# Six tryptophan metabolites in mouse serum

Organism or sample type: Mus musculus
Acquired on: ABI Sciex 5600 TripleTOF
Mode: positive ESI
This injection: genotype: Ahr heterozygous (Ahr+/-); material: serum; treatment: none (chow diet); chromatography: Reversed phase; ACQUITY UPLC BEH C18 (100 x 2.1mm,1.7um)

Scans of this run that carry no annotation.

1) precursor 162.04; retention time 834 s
mz | Height
:--- | :---
73.030 | 999
77.042 | 205

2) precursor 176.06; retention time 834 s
mz | Height
:--- | :---
176.099 | 999

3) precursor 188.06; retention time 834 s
mz | Height
:--- | :---
98.958 | 999

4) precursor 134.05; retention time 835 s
mz | Height
:--- | :---
64.928 | 999

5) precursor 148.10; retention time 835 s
mz | Height
:--- | :---
77.036 | 999

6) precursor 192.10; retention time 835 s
mz | Height
:--- | :---
153.064 | 326
165.076 | 508
166.069 | 679
190.075 | 999

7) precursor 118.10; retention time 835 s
mz | Height
:--- | :---
58.066 | 999
59.072 | 597
59.928 | 134

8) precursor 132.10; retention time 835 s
mz | Height
:--- | :---
62.927 | 999
103.957 | 420

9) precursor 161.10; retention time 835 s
mz | Height
:--- | :---
91.054 | 58
133.065 | 210
161.100 | 999

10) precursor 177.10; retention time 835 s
mz | Height
:--- | :---
65.035 | 660
67.053 | 670
91.051 | 260
91.059 | 260
93.032 | 789
149.032 | 999

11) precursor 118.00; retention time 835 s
mz | Height
:--- | :---
58.066 | 999
59.072 | 265
59.929 | 98

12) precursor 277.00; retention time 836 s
mz | Height
:--- | :---
133.097 | 752
152.063 | 268
235.182 | 999

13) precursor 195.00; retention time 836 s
mz | Height
:--- | :---
77.039 | 759
93.031 | 138
95.048 | 995
95.062 | 139
121.029 | 999
135.121 | 41
149.065 | 479
167.071 | 909

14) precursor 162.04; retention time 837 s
mz | Height
:--- | :---
58.946 | 42
73.028 | 999
116.070 | 532

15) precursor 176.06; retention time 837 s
mz | Height
:--- | :---
118.075 | 999

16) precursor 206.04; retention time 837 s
mz | Height
:--- | :---
91.056 | 430
123.081 | 999
124.080 | 251
160.101 | 142

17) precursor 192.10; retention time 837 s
mz | Height
:--- | :---
79.058 | 999
129.075 | 766

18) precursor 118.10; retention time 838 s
mz | Height
:--- | :---
57.937 | 43
58.066 | 999
59.073 | 330
59.931 | 73
61.929 | 89
72.939 | 96
76.935 | 149

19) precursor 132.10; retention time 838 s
mz | Height
:--- | :---
57.034 | 38
61.928 | 122
62.930 | 999
71.927 | 21
72.938 | 65
103.950 | 77
103.954 | 51
103.962 | 232

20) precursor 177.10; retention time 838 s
mz | Height
:--- | :---
55.059 | 104
65.039 | 169
77.037 | 184
91.058 | 133
93.068 | 135
94.895 | 136
98.962 | 70
117.074 | 341
119.085 | 382
135.926 | 611
149.024 | 999
159.118 | 441

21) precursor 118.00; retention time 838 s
mz | Height
:--- | :---
57.933 | 48
58.067 | 999
58.941 | 90
59.074 | 295
59.931 | 160
61.928 | 81
71.934 | 40
72.938 | 87
76.934 | 158

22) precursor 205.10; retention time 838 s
mz | Height
:--- | :---
121.027 | 50
123.080 | 999
135.076 | 35
135.118 | 53
149.060 | 37
159.114 | 38
175.118 | 40
187.145 | 62

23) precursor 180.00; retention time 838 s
mz | Height
:--- | :---
152.067 | 999

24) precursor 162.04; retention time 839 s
mz | Height
:--- | :---
57.933 | 159
70.064 | 149
72.043 | 76
73.028 | 999
98.962 | 178
99.970 | 119
116.049 | 128
116.069 | 518
120.091 | 33
133.070 | 34
134.062 | 52
146.100 | 72

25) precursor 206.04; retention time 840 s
mz | Height
:--- | :---
73.029 | 192
120.963 | 619
123.077 | 999
124.088 | 940
151.009 | 553

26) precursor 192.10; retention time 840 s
mz | Height
:--- | :---
79.053 | 999

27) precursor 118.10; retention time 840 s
mz | Height
:--- | :---
55.932 | 101
57.934 | 29
58.065 | 999
59.073 | 180
59.082 | 44
59.930 | 151
61.929 | 38
72.938 | 142
76.933 | 233

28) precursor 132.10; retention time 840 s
mz | Height
:--- | :---
61.926 | 112
62.929 | 999
73.938 | 244
86.096 | 26
102.951 | 173
103.955 | 468

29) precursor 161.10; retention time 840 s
mz | Height
:--- | :---
91.056 | 390
105.072 | 299
117.071 | 189
118.046 | 190
119.083 | 191
131.061 | 134
133.065 | 403
133.101 | 437
143.087 | 209
146.083 | 141
161.100 | 999

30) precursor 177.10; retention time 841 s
mz | Height
:--- | :---
55.050 | 115
57.933 | 707
65.036 | 999
81.069 | 418
91.051 | 606
93.070 | 448
94.898 | 528
119.083 | 929
121.095 | 852
135.923 | 541
135.935 | 541
149.018 | 851
149.027 | 851
162.107 | 788

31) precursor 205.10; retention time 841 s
mz | Height
:--- | :---
55.054 | 40
67.053 | 59
67.063 | 39
72.054 | 30
77.035 | 47
79.051 | 58
81.067 | 22
93.067 | 35
95.085 | 23
117.069 | 26
117.076 | 103
121.098 | 53
123.079 | 999
123.120 | 53
128.062 | 41
129.070 | 41
141.067 | 57
145.098 | 65
149.020 | 29
157.107 | 60
161.129 | 30
175.070 | 63
187.146 | 33
205.099 | 77

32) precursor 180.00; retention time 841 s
mz | Height
:--- | :---
73.028 | 597
91.056 | 999

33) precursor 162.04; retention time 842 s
mz | Height
:--- | :---
57.934 | 86
70.062 | 94
73.030 | 999
116.073 | 595
116.081 | 162
134.075 | 131
146.083 | 363
146.102 | 91

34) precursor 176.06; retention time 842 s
mz | Height
:--- | :---
118.072 | 999

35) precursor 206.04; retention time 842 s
mz | Height
:--- | :---
69.069 | 71
73.028 | 73
91.054 | 245
124.087 | 999

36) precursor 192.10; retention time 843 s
mz | Height
:--- | :---
136.119 | 480
192.103 | 999

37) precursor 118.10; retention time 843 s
mz | Height
:--- | :---
58.066 | 999
59.072 | 269
59.930 | 199
61.926 | 104
72.935 | 56
76.933 | 206

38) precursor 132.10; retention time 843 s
mz | Height
:--- | :---
61.927 | 62
62.928 | 999
90.905 | 100
90.933 | 75
103.958 | 270

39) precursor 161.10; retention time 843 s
mz | Height
:--- | :---
55.932 | 90
77.041 | 105
79.057 | 303
91.053 | 447
103.056 | 61
105.071 | 419
119.087 | 87
133.101 | 185
146.083 | 363
146.094 | 145
161.100 | 999

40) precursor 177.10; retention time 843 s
mz | Height
:--- | :---
57.936 | 387
65.038 | 137
69.071 | 211
93.031 | 572
94.895 | 165
94.905 | 248
100.956 | 170
129.077 | 96
148.989 | 104
149.022 | 999
149.029 | 631
